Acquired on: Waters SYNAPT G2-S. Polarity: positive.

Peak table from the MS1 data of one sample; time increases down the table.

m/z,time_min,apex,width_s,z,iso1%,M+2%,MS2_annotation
415.2802,9.71,3.0e3,17,-,-,-,
377.3247,9.71,3.0e3,17,-,-,-,
171.1491,9.71,2.8e3,89,-,-,-,
644.3869,9.77,2.4e5,16,-,-,-,C31H60NNaO9P+
846.5387,9.77,3.7e4,38,-,-,-,
311.2550,9.77,3.4e4,16,-,-,-,
708.4180,9.77,3.1e4,16,-,-,-,
656.3868,9.77,2.8e4,16,-,-,-,
566.3429,9.77,1.7e4,12,-,-,-,
563.3468,9.77,1.6e4,12,-,-,-,
824.5568,9.77,1.5e4,21,-,-,-,
634.4045,9.77,1.4e4,21,1,45,-,
686.4371,9.77,1.1e4,16,1,43,-,
710.4293,9.77,8.8e3,16,-,-,-,
170.0966,9.77,7.0e3,59,1,21,-,
714.4258,9.77,5.1e3,38,-,-,-,
688.4525,9.77,3.5e3,21,-,-,-,
828.4944,9.77,3.3e3,55,-,-,-,
812.6154,9.77,3.2e3,79,1,66,-,
538.3843,9.85,2.0e4,17,1,26,-,
560.3659,9.85,1.3e4,17,-,-,-,
580.3576,9.85,1.0e4,21,-,-,-,
820.5812,9.85,9.4e3,38,1,49,13,
842.5658,9.85,3.8e3,24,-,-,-,
814.5121,9.85,3.3e3,13,-,-,-,
844.5062,9.85,2.7e3,59,-,-,-,
830.5124,9.85,2.5e3,26,-,-,-,
369.3504,9.91,5.0e4,17,1,28,-,C27H45+
670.4023,9.91,1.4e4,13,-,-,-,
712.4519,9.91,9.3e3,21,-,-,-,
696.4167,9.91,7.6e3,13,-,-,-,
843.5657,9.91,5.1e3,33,-,-,-,
748.4506,9.91,4.4e3,12,-,-,-,
814.5659,9.91,3.8e3,12,-,-,-,
826.5167,9.91,3.7e3,12,-,-,-,
685.5488,9.91,3.3e3,33,-,-,-,
818.6016,9.91,3.2e3,24,-,-,-,
754.5319,10.00,2.1e4,25,1,42,-,
726.4628,10.00,6.6e3,25,-,-,-,
771.5000,10.00,2.7e3,29,-,-,-,
732.5509,10.06,3.4e4,17,1,42,13,
770.5062,10.06,5.1e3,25,1,39,-,
686.4291,10.06,2.8e3,36,-,-,-,
369.2967,10.06,2.5e3,17,-,-,-,
784.5808,10.14,1.6e5,25,1,44,-,
794.0572,10.14,4.2e3,20,1,26,-,
758.5665,10.20,8.0e5,29,1,44,11,C42H81NO8P+
740.5187,10.20,3.0e3,49,1,52,-,
780.5484,10.25,1.7e6,16,1,44,-,
796.5221,10.25,3.1e5,16,1,43,17,
807.5661,10.25,7.1e4,29,-,-,-,
721.4750,10.25,3.9e4,16,1,39,11,
823.5406,10.25,1.6e4,24,1,48,18,
848.5372,10.25,1.1e4,36,1,30,-,
844.5274,10.25,1.0e4,20,-,-,-,
737.4492,10.25,9.0e3,16,1,47,-,
574.3823,10.25,8.1e3,16,-,-,-,
810.5939,10.25,6.4e3,20,-,-,-,
832.5781,10.25,5.1e3,25,-,-,-,
747.4917,10.25,4.4e3,24,-,-,-,
597.4812,10.25,4.4e3,20,-,-,-,
756.5406,10.25,4.0e3,24,-,-,-,
575.5007,10.25,2.7e3,16,-,-,-,
828.5351,10.34,8.9e3,20,1,40,-,
781.0493,10.34,8.4e3,34,1,25,-,
552.3996,10.34,3.8e3,20,1,44,-,
804.5113,10.39,1.4e4,29,-,-,-,
802.5309,10.39,1.1e4,25,-,-,-,
788.5088,10.39,7.9e3,20,-,-,-,
760.4841,10.39,6.1e3,32,2,84,-,
758.5071,10.39,5.6e3,17,1,17,-,
834.5100,10.39,4.7e3,13,-,-,-,
826.5240,10.39,4.6e3,22,-,-,-,
814.5553,10.39,4.6e3,25,-,-,-,
794.5316,10.39,3.8e3,25,-,-,-,
788.5410,10.39,2.8e3,29,1,36,-,
700.4517,10.48,5.4e3,24,-,-,-,
658.4037,10.48,5.3e3,29,-,-,-,
820.5082,10.48,3.4e3,20,1,40,-,
836.5363,10.48,3.3e3,22,1,52,-,
849.5442,10.61,2.8e3,12,-,-,-,
685.5496,10.67,2.6e3,33,1,52,46,
641.5086,10.73,3.0e3,15,-,-,-,
413.2641,10.81,2.5e3,40,-,-,-,
834.5975,10.95,2.1e4,33,1,79,15,PC 40:6; C48H84NO8P [M+H]+
772.5450,11.01,5.9e3,28,1,40,-,
838.5581,11.09,2.3e4,15,1,24,7,
790.5563,11.09,2.0e4,15,1,54,23,
812.5381,11.09,1.7e4,20,1,51,-,
846.5503,11.09,1.3e4,28,-,-,-,
826.5134,11.09,1.2e4,12,-,-,-,
849.5291,11.09,1.2e4,15,-,-,-,
818.5248,11.09,9.8e3,12,1,56,-,
828.5131,11.09,7.5e3,15,1,49,15,
824.5352,11.09,6.7e3,33,-,-,-,
836.5354,11.09,4.4e3,15,-,-,-,
338.3415,11.09,2.7e3,24,-,-,-,
794.5325,11.15,1.9e4,25,1,19,-,
804.4993,11.15,1.8e4,15,-,-,-,
802.5248,11.15,1.1e4,20,1,16,-,
783.5615,11.15,5.5e3,17,-,-,-,
764.5217,11.15,4.5e3,17,-,-,-,
312.3257,11.21,1.6e4,20,-,-,-,
738.4602,11.21,1.6e4,12,-,-,-,
730.4728,11.21,1.5e4,12,-,-,-,
687.4516,11.21,8.7e3,28,-,-,-,
664.4342,11.21,6.2e3,12,-,-,-,
441.2967,11.21,2.5e3,28,-,-,-,
828.5499,11.29,4.8e3,20,1,59,18,
796.5308,11.48,2.5e3,23,-,-,-,
800.5167,11.56,2.6e3,45,-,-,-,
708.6250,11.62,2.9e3,28,1,36,-,
685.5498,11.62,2.7e3,28,1,55,-,
708.5090,11.76,1.0e5,16,1,47,11,
663.4511,11.76,5.0e4,16,1,42,-,
685.4333,11.76,4.5e4,16,-,-,-,
701.4066,11.76,1.9e4,16,-,-,-,
804.5504,11.81,2.8e4,28,1,48,18,PC 38:7; C46H78NO8P [M+H]+
826.5330,11.81,1.5e4,32,1,52,-,C46H78NNaO8P+
842.5073,11.81,7.2e3,28,1,52,7,C46H78KNO8P+
778.5347,11.81,5.4e3,40,1,45,-,
830.5666,11.89,3.7e4,23,1,52,-,
754.5346,11.95,2.6e3,52,1,58,-,
810.5976,12.36,1.6e4,61,1,56,-,PC 38:4; C46H84NO8P [M+H]+
848.5549,12.36,4.8e3,53,-,-,-,
792.5501,12.42,3.0e3,32,-,-,-,
743.5188,12.50,2.5e3,15,-,-,-,
849.5584,12.56,2.6e3,48,-,-,-,
780.5509,12.62,6.9e4,28,1,43,-,PC 36:5; C44H78NO8P [M+H]+
802.5331,12.62,3.3e4,25,1,49,-,
818.5080,12.62,1.6e4,20,1,46,-,C44H78KNO8P+
730.5352,12.76,5.9e3,32,1,40,13,
821.5278,12.97,2.8e3,24,-,-,-,
124.0871,13.23,1.3e4,29,1,8,-,
128.1437,13.23,3.5e3,17,-,-,-,
103.9559,13.31,2.2e4,17,-,-,-,
144.9824,13.31,1.2e4,22,-,-,-,
105.9541,13.31,9.4e3,22,-,-,-,
722.6405,13.31,5.7e3,20,1,55,-,
146.9804,13.31,5.2e3,26,-,-,-,
670.6076,13.31,4.7e3,17,1,46,-,
229.1410,13.31,4.3e3,26,-,-,-,
217.1044,13.31,2.9e3,29,-,-,-,
630.6151,13.31,2.6e3,20,-,-,-,
828.5485,13.37,2.5e5,21,1,49,-,C46H80NO8P [M+Na]+
844.5225,13.37,1.3e5,17,-,-,-,
778.5325,13.37,4.8e4,17,1,47,-,
794.5068,13.37,2.7e4,21,-,-,-,
769.4750,13.37,1.0e4,17,-,-,-,
785.4485,13.37,7.4e3,17,1,38,-,
544.2654,13.37,3.6e3,21,-,-,-,
818.5658,13.37,2.9e3,24,-,-,-,
806.5665,13.45,9.1e5,16,1,46,-,PC 38:6; C46H80NO8P [M+H]+
782.5661,13.45,7.5e5,16,1,44,13,C42H82NNaO8P+
808.5794,13.45,4.6e5,12,1,38,18,
760.5820,13.45,3.4e5,16,1,40,11,PC 34:1; C42H82NO8P [M+H]+
786.5976,13.45,2.0e5,16,1,44,14,PC 36:2; C44H84NO8P [M+H]+
804.5485,13.45,1.7e5,12,1,45,-,
756.5510,13.45,1.6e5,16,1,48,-,PC 34:3; C42H78NO8P [M+H]+
764.5195,13.45,1.4e5,12,1,46,-,PE 38:6; C43H74NO8P [M+H]+
830.5607,13.45,1.1e5,12,1,42,-,
832.5802,13.45,1.1e5,12,1,45,-,
780.5494,13.45,9.7e4,16,1,44,-,
758.5635,13.45,7.1e4,16,1,40,-,
798.5373,13.45,5.3e4,17,-,-,-,
790.5354,13.45,4.9e4,16,1,46,-,
768.5495,13.45,2.9e4,21,1,50,-,
815.6969,13.45,2.8e4,16,-,-,-,
740.5188,13.45,2.8e4,12,1,53,-,
734.5660,13.45,2.6e4,16,1,49,-,
623.5006,13.45,2.6e4,12,1,39,27,
792.5479,13.45,2.5e4,16,1,63,12,
738.5034,13.45,2.2e4,21,-,-,-,
184.0734,13.45,2.1e4,16,-,-,-,
762.5038,13.45,2.1e4,24,1,40,-,
742.5341,13.45,1.8e4,16,1,27,-,
812.5169,13.45,1.7e4,29,1,60,10,
788.5167,13.45,1.4e4,16,1,66,-,
730.5354,13.45,1.2e4,12,-,-,-,
796.5093,13.45,1.2e4,16,-,-,-,
717.5235,13.45,8.6e3,21,-,-,-,
815.5260,13.45,6.6e3,24,-,-,-,
599.4999,13.45,5.7e3,21,-,-,-,
801.5388,13.45,5.6e3,21,-,-,-,
816.5470,13.45,5.6e3,21,-,-,-,
810.4993,13.45,4.1e3,21,-,-,-,
796.5740,13.45,3.0e3,16,-,-,-,
735.4259,13.45,2.6e3,17,-,-,-,
823.5882,13.45,2.5e3,17,-,-,-,
570.2801,13.52,8.5e3,12,-,-,-,
367.1937,13.52,7.2e3,12,-,-,-,
117.9598,13.52,6.3e3,16,-,-,-,
502.3278,13.52,3.2e3,12,-,-,-,
113.9639,13.58,8.6e4,37,1,5,19,
111.9687,13.58,4.5e3,32,-,-,-,
241.8836,13.72,1.3e4,20,-,-,-,
213.8891,13.72,9.7e3,17,1,7,28,
184.8851,13.72,4.4e3,17,-,-,-,
242.8857,13.72,4.2e3,22,-,-,-,
156.8904,13.72,3.5e3,17,-,-,-,
243.8844,13.72,2.6e3,25,-,-,-,
131.9302,13.80,8.5e3,17,-,-,-,
133.9282,13.80,3.6e3,12,-,-,-,
258.8860,13.85,3.1e3,45,-,-,-,
137.9876,13.93,3.2e4,52,1,8,-,
262.8571,13.99,4.9e3,48,1,10,-,
275.8882,13.99,2.8e3,48,-,-,-,
131.9504,13.99,2.6e3,52,-,-,-,
234.8624,14.05,2.7e3,43,1,15,-,
307.8588,14.13,3.2e3,36,1,17,-,
